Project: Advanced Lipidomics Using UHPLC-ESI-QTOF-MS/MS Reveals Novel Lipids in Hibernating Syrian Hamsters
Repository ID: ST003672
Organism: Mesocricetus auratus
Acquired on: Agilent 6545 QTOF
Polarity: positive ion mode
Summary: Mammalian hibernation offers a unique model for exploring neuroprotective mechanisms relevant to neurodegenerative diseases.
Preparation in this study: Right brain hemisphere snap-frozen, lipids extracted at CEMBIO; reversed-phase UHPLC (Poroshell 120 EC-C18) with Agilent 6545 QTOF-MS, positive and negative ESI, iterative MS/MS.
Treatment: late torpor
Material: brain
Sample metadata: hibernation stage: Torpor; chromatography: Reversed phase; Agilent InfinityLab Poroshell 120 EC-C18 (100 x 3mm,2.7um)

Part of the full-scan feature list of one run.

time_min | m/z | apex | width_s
0.87 | 309.121 | 1.4e3 | 6
0.87 | 151.113 | 1.4e3 | 14
0.87 | 415.186 | 1.3e3 | 7
0.87 | 499.300 | 1.2e3 | 10
0.87 | 530.252 | 1.2e3 | 6
0.87 | 418.244 | 1.2e3 | 4
0.87 | 193.123 | 1.1e3 | 11
0.87 | 431.260 | 1.1e3 | 8
0.87 | 379.246 | 1.1e3 | 13
0.87 | 243.026 | 1.0e3 | 25
0.87 | 329.210 | 1.0e3 | 8
0.87 | 387.214 | 1.0e3 | 13
0.87 | 231.136 | 1.0e3 | 6
0.87 | 337.145 | 8.9e2 | 10
0.87 | 341.136 | 8.8e2 | 6
0.89 | 427.280 | 5.5e3 | 7
0.89 | 391.189 | 5.3e3 | 8
0.89 | 405.168 | 5.2e3 | 7
0.89 | 335.221 | 4.1e3 | 13
0.89 | 317.211 | 3.6e3 | 11
0.89 | 439.209 | 2.9e3 | 9
0.89 | 370.259 | 2.8e3 | 9
0.89 | 273.182 | 2.5e3 | 6
0.89 | 389.172 | 2.4e3 | 10
0.89 | 389.230 | 2.3e3 | 6
0.89 | 570.340 | 2.3e3 | 9
0.89 | 441.259 | 2.3e3 | 8
0.89 | 161.129 | 2.3e3 | 21
0.89 | 379.212 | 2.2e3 | 12
0.89 | 451.173 | 2.0e3 | 8
0.89 | 463.208 | 1.8e3 | 11
0.89 | 282.180 | 1.7e3 | 4
0.89 | 278.175 | 1.6e3 | 6
0.89 | 160.901 | 1.6e3 | 19
0.89 | 301.217 | 1.6e3 | 11
0.89 | 528.294 | 1.5e3 | 10
0.89 | 475.299 | 1.4e3 | 10
0.89 | 371.259 | 1.3e3 | 6
0.89 | 532.267 | 1.3e3 | 7
0.89 | 355.188 | 1.2e3 | 17
0.89 | 435.279 | 1.2e3 | 22
0.89 | 125.000 | 1.1e3 | 17
0.89 | 279.093 | 1.1e3 | 192
0.89 | 544.289 | 1.1e3 | 5
0.89 | 483.233 | 1.0e3 | 6
0.90 | 453.189 | 4.9e3 | 9
0.90 | 437.194 | 4.8e3 | 9
0.90 | 333.205 | 3.2e3 | 12
0.90 | 403.153 | 3.0e3 | 4
0.90 | 252.168 | 2.7e3 | 5
0.90 | 315.194 | 2.4e3 | 7
0.90 | 481.291 | 2.1e3 | 11
0.90 | 100.112 | 2.1e3 | 8
0.90 | 459.306 | 1.9e3 | 10
0.90 | 189.133 | 1.5e3 | 19
0.90 | 497.285 | 1.4e3 | 10
0.90 | 228.195 | 1.4e3 | 4
0.90 | 382.227 | 1.3e3 | 6
0.90 | 445.198 | 1.3e3 | 9
0.90 | 469.289 | 1.3e3 | 16
0.90 | 299.200 | 1.3e3 | 11
0.90 | 413.301 | 1.2e3 | 36
0.90 | 552.330 | 1.1e3 | 17
0.90 | 233.152 | 9.7e2 | 18
0.90 | 558.283 | 9.0e2 | 5
0.90 | 105.070 | 8.6e2 | 15
0.92 | 425.264 | 5.8e3 | 8
0.92 | 284.197 | 5.5e3 | 4
0.92 | 391.246 | 5.2e3 | 7
0.92 | 409.269 | 4.6e3 | 8
0.92 | 371.149 | 4.6e3 | 5
0.92 | 323.208 | 4.2e3 | 4
0.92 | 365.231 | 3.5e3 | 13
0.92 | 435.178 | 3.1e3 | 10
0.92 | 423.245 | 3.0e3 | 6
0.92 | 393.272 | 2.6e3 | 5
0.92 | 369.204 | 2.4e3 | 14
0.92 | 381.226 | 2.3e3 | 13
0.92 | 449.265 | 2.3e3 | 11
0.92 | 403.280 | 2.2e3 | 12
0.92 | 341.208 | 1.9e3 | 9
0.92 | 451.278 | 1.9e3 | 10
0.92 | 385.269 | 1.7e3 | 12
0.92 | 337.236 | 1.7e3 | 6
0.92 | 385.198 | 1.5e3 | 13
0.92 | 465.224 | 1.4e3 | 11
0.92 | 471.269 | 1.4e3 | 8
0.92 | 397.224 | 1.4e3 | 8
0.92 | 373.177 | 1.3e3 | 10
0.92 | 592.322 | 1.2e3 | 9
0.92 | 405.260 | 1.1e3 | 9
0.92 | 387.252 | 9.7e2 | 10
0.92 | 400.297 | 9.5e2 | 6
0.92 | 279.159 | 9.5e2 | 12
0.92 | 501.264 | 8.8e2 | 8
0.92 | 109.101 | 8.6e2 | 48
0.94 | 421.200 | 5.4e3 | 6
0.94 | 381.261 | 3.9e3 | 4
0.94 | 258.206 | 2.9e3 | 4
0.94 | 405.225 | 2.1e3 | 13
